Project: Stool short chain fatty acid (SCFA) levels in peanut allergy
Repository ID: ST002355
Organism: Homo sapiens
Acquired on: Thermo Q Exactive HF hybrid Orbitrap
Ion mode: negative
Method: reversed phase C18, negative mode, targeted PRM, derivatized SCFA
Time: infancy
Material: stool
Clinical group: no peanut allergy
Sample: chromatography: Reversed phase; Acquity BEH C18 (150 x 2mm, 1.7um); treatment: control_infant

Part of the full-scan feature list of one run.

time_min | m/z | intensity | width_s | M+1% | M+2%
4.40 | 174.9970 | 1.3e4 | 4 | - | -
4.40 | 154.9456 | 1.3e4 | 60 | - | -
4.40 | 224.9126 | 1.3e4 | 60 | - | -
4.40 | 226.9003 | 1.2e4 | 17 | - | -
4.40 | 341.9057 | 1.0e4 | 37 | - | -
4.40 | 353.8569 | 8.8e3 | 4 | - | -
4.41 | 172.9289 | 8.7e3 | 6 | - | -
4.41 | 172.9818 | 8.1e3 | 5 | - | -
4.41 | 238.8897 | 1.1e4 | 45 | - | -
4.41 | 438.8740 | 7.4e3 | 4 | - | -
4.42 | 285.1709 | 1.7e4 | 4 | - | -
4.42 | 290.8736 | 8.1e3 | 4 | - | -
4.42 | 173.1176 | 7.2e3 | 5 | - | -
4.42 | 187.0606 | 6.4e3 | 2 | - | -
4.42 | 224.8827 | 7.8e3 | 1 | - | -
4.43 | 163.0392 | 8.3e3 | 7 | - | -
4.43 | 254.8801 | 7.8e3 | 2 | - | -
4.43 | 274.9604 | 7.7e3 | 4 | - | -
4.43 | 243.9560 | 7.7e3 | 6 | - | -
4.43 | 246.1638 | 7.2e3 | 4 | - | -
4.43 | 324.9428 | 6.8e3 | 1 | - | -
4.43 | 171.8312 | 1.6e4 | 6 | - | -
4.43 | 353.8566 | 7.3e3 | 2 | - | -
4.43 | 294.8852 | 7.3e3 | 3 | - | -
4.43 | 176.9000 | 6.5e3 | 3 | - | -
4.44 | 190.9040 | 1.9e4 | 78 | - | -
4.44 | 208.9828 | 9.1e3 | 27 | - | -
4.44 | 192.8898 | 8.8e3 | 4 | - | -
4.44 | 191.9302 | 8.0e3 | 4 | - | -
4.44 | 216.8889 | 7.8e3 | 4 | - | -
4.44 | 168.9194 | 7.8e3 | 2 | - | -
4.44 | 210.9832 | 1.0e4 | 39 | - | -
4.44 | 208.8368 | 9.5e3 | 10 | - | -
4.44 | 244.9853 | 9.4e3 | 3 | - | -
4.44 | 436.8772 | 7.8e3 | 2 | - | -
4.44 | 154.0136 | 7.3e3 | 13 | - | -
4.44 | 201.8015 | 6.7e3 | 2 | - | -
4.45 | 154.9952 | 2.0e4 | 55 | - | -
4.45 | 183.0268 | 1.6e4 | 47 | - | -
4.45 | 171.0192 | 1.3e4 | 30 | - | -
4.45 | 171.9404 | 5.7e3 | 4 | - | -
4.45 | 235.8616 | 1.9e4 | 10 | - | -
4.45 | 246.0631 | 1.5e4 | 4 | - | -
4.45 | 190.0139 | 1.2e4 | 3 | - | -
4.45 | 186.8874 | 8.6e3 | 5 | - | -
4.46 | 194.9266 | 1.3e4 | 3 | - | -
4.46 | 353.8567 | 7.3e3 | 5 | - | -
4.46 | 174.9142 | 1.5e4 | 10 | - | -
4.46 | 283.9469 | 1.3e4 | 34 | - | -
4.46 | 186.1129 | 8.9e3 | 29 | - | -
4.46 | 221.8422 | 8.9e3 | 10 | - | -
4.46 | 235.9623 | 8.2e3 | 3 | - | -
4.46 | 290.8736 | 8.1e3 | 3 | - | -
4.46 | 278.8533 | 7.8e3 | 3 | - | -
4.47 | 187.9338 | 1.3e4 | 96 | - | -
4.47 | 160.9142 | 1.0e4 | 2 | - | -
4.47 | 189.8883 | 8.5e3 | 11 | - | -
4.47 | 195.9246 | 6.0e3 | 1 | - | -
4.47 | 210.9495 | 1.1e4 | 82 | - | -
4.47 | 458.8620 | 8.7e3 | 9 | - | -
4.47 | 201.9319 | 8.4e3 | 46 | - | -
4.47 | 354.8964 | 6.5e3 | 4 | - | -
4.47 | 346.8020 | 6.0e3 | 2 | - | -
4.48 | 191.9301 | 1.1e4 | 8 | - | -
4.48 | 264.9285 | 1.0e4 | 59 | - | -
4.48 | 164.0345 | 7.6e3 | 5 | - | -
4.48 | 187.0606 | 7.6e3 | 5 | - | -
4.48 | 223.9178 | 7.6e3 | 15 | - | -
4.48 | 284.9160 | 6.7e3 | 2 | - | -
4.48 | 179.9805 | 6.6e3 | 3 | - | -
4.48 | 235.9895 | 1.8e4 | 3 | - | -
4.49 | 295.1048 | 1.2e4 | 3 | - | -
4.49 | 492.8059 | 7.1e3 | 3 | - | -
4.49 | 181.0158 | 8.2e3 | 7 | - | -
4.49 | 199.0970 | 7.9e3 | 3 | - | -
4.50 | 272.8804 | 7.5e3 | 11 | - | -
4.50 | 244.1541 | 7.3e3 | 6 | - | -
4.50 | 224.8826 | 7.1e3 | 4 | - | -
4.50 | 298.9400 | 6.4e3 | 4 | - | -
4.50 | 282.9364 | 7.0e3 | 5 | - | -
4.50 | 182.9208 | 5.9e3 | 3 | - | -
4.51 | 391.8882 | 7.2e3 | 3 | - | -
4.51 | 204.9662 | 8.9e3 | 62 | - | -
4.52 | 314.8508 | 9.3e3 | 5 | - | -
4.52 | 287.9160 | 7.6e3 | 8 | - | -
4.52 | 255.9508 | 7.3e3 | 4 | - | -
4.52 | 169.9067 | 5.8e3 | 3 | - | -
4.52 | 190.0139 | 1.5e4 | 5 | - | -
4.52 | 168.9476 | 7.9e3 | 12 | - | -
4.52 | 268.9208 | 6.7e3 | 8 | - | -
4.52 | 266.9098 | 6.0e3 | 3 | - | -
4.52 | 160.9140 | 1.0e4 | 7 | - | -
4.52 | 423.8431 | 8.2e3 | 3 | - | -
4.52 | 393.8497 | 7.2e3 | 13 | - | -
4.52 | 308.8902 | 7.1e3 | 3 | - | -
4.52 | 283.0858 | 6.7e3 | 6 | - | -
4.52 | 175.0604 | 6.2e3 | 2 | - | -
4.53 | 276.9224 | 7.9e3 | 3 | - | -
4.53 | 159.8859 | 6.8e3 | 4 | - | -
4.53 | 202.9179 | 6.2e3 | 4 | - | -
4.53 | 220.9236 | 5.9e3 | 2 | - | -
4.53 | 162.9116 | 7.7e3 | 37 | - | -
4.53 | 235.9623 | 7.0e3 | 7 | - | -
4.54 | 235.9903 | 1.7e4 | 3 | - | -
4.54 | 256.8950 | 1.1e4 | 69 | - | -
4.54 | 184.8965 | 7.6e3 | 5 | - | -
4.54 | 445.8318 | 7.2e3 | 7 | - | -
4.54 | 373.9054 | 6.3e3 | 5 | - | -
4.54 | 261.9197 | 6.2e3 | 4 | - | -
4.54 | 242.8997 | 5.9e3 | 3 | - | -
4.54 | 284.9248 | 5.3e3 | 2 | - | -
4.54 | 194.9266 | 9.2e3 | 8 | - | -
4.54 | 191.9309 | 8.3e3 | 7 | - | -
4.54 | 200.9190 | 6.6e3 | 2 | - | -
4.54 | 317.8922 | 6.0e3 | 5 | - | -
4.54 | 185.9154 | 5.7e3 | 3 | - | -
4.55 | 235.8629 | 1.3e4 | 1 | - | -
4.55 | 247.8847 | 7.6e3 | 4 | - | -
4.55 | 226.8975 | 7.5e3 | 10 | - | -
4.55 | 359.8623 | 6.3e3 | 4 | - | -
4.55 | 332.9322 | 8.1e3 | 5 | - | -
4.55 | 194.9881 | 5.9e3 | 5 | - | -
4.56 | 171.8312 | 1.4e4 | 7 | - | -
4.56 | 303.9321 | 6.8e3 | 4 | - | -
4.56 | 173.8282 | 6.2e3 | 6 | - | -
4.57 | 442.8942 | 7.8e3 | 7 | - | -
4.57 | 237.9074 | 5.9e3 | 4 | - | -
4.57 | 306.8589 | 6.9e3 | 5 | - | -
4.58 | 174.9140 | 1.5e4 | 6 | - | -
4.58 | 216.0128 | 9.6e3 | 5 | - | -
4.58 | 267.9238 | 8.7e3 | 8 | - | -
4.58 | 369.9219 | 8.4e3 | 9 | - | -
4.58 | 216.8889 | 8.0e3 | 8 | - | -
4.58 | 492.8058 | 7.6e3 | 6 | - | -
4.58 | 299.8278 | 6.8e3 | 2 | - | -
4.58 | 287.9157 | 6.7e3 | 3 | - | -
4.58 | 235.8608 | 1.7e4 | 5 | - | -
4.58 | 166.9258 | 7.4e3 | 3 | - | -
4.58 | 182.9209 | 7.4e3 | 3 | - | -
4.58 | 345.9018 | 6.6e3 | 4 | - | -
4.58 | 163.0392 | 6.5e3 | 4 | - | -
4.58 | 433.8370 | 6.3e3 | 5 | - | -
4.58 | 199.0019 | 6.1e3 | 3 | - | -
4.58 | 284.9065 | 5.2e3 | 2 | - | -
4.59 | 220.9236 | 6.5e3 | 2 | - | -
4.59 | 293.0611 | 1.8e4 | 4 | - | -
4.59 | 274.9604 | 8.2e3 | 73 | - | -
4.59 | 214.0329 | 6.0e3 | 5 | - | -
4.59 | 207.9756 | 9.3e3 | 73 | - | -
4.59 | 238.8707 | 7.4e3 | 3 | - | -
4.59 | 254.9056 | 6.4e3 | 2 | - | -
4.59 | 179.9804 | 5.6e3 | 2 | - | -
4.60 | 244.8984 | 7.1e3 | 4 | - | -
4.60 | 276.9222 | 5.8e3 | 3 | - | -
4.60 | 288.9006 | 5.6e3 | 1 | - | -
4.60 | 298.9400 | 7.1e3 | 2 | - | -
4.60 | 289.8903 | 6.8e3 | 6 | - | -
4.61 | 160.9138 | 1.1e4 | 6 | - | -
4.61 | 228.9938 | 7.3e3 | 3 | - | -
4.61 | 298.8874 | 7.1e3 | 2 | - | -
4.61 | 179.0343 | 5.8e3 | 2 | - | -
4.61 | 240.9026 | 5.6e3 | 2 | - | -
4.61 | 414.7896 | 5.2e3 | 4 | - | -
4.61 | 384.8847 | 7.4e3 | 9 | - | -
4.61 | 164.0345 | 7.2e3 | 9 | - | -
4.61 | 304.9180 | 6.8e3 | 2 | - | -
4.61 | 288.9533 | 6.4e3 | 5 | - | -
4.61 | 168.9194 | 5.4e3 | 1 | - | -
4.62 | 213.9634 | 7.0e3 | 1 | - | -
4.62 | 242.8997 | 6.6e3 | 9 | - | -
4.62 | 384.8940 | 6.3e3 | 7 | - | -
4.62 | 310.1159 | 1.9e4 | 4 | - | -
4.62 | 226.8998 | 8.7e3 | 10 | - | -
4.62 | 191.9300 | 7.5e3 | 3 | - | -
4.62 | 255.9509 | 7.2e3 | 3 | - | -
4.62 | 194.9881 | 6.1e3 | 2 | - | -
4.62 | 266.8728 | 6.0e3 | 9 | - | -
4.62 | 367.9067 | 5.9e3 | 2 | - | -
4.62 | 344.8220 | 5.5e3 | 3 | - | -
4.62 | 294.8852 | 1.0e4 | 63 | - | -
4.62 | 391.8883 | 7.4e3 | 29 | - | -
4.62 | 166.9258 | 7.4e3 | 7 | - | -
4.62 | 345.9019 | 7.0e3 | 7 | - | -
4.63 | 287.9158 | 7.8e3 | 15 | - | -
4.63 | 234.9340 | 7.5e3 | 9 | - | -
4.63 | 321.9118 | 6.3e3 | 3 | - | -
4.63 | 172.8295 | 6.0e3 | 10 | - | -
4.63 | 281.8548 | 5.9e3 | 3 | - | -
4.64 | 363.1425 | 9.0e3 | 2 | - | -
4.64 | 156.9867 | 7.9e3 | 30 | - | -
4.64 | 179.8411 | 7.0e3 | 5 | - | -
4.64 | 191.9297 | 6.7e3 | 8 | - | -
4.64 | 317.8923 | 5.8e3 | 3 | - | -
4.64 | 183.9125 | 5.5e3 | 3 | - | -
4.64 | 171.8311 | 1.3e4 | 2 | - | -
4.64 | 184.8966 | 7.4e3 | 5 | - | -
4.65 | 373.1156 | 2.4e4 | 4 | - | -
4.65 | 283.9293 | 7.9e3 | 6 | - | -
4.65 | 416.8471 | 7.5e3 | 3 | - | -
4.65 | 172.9817 | 6.9e3 | 3 | - | -
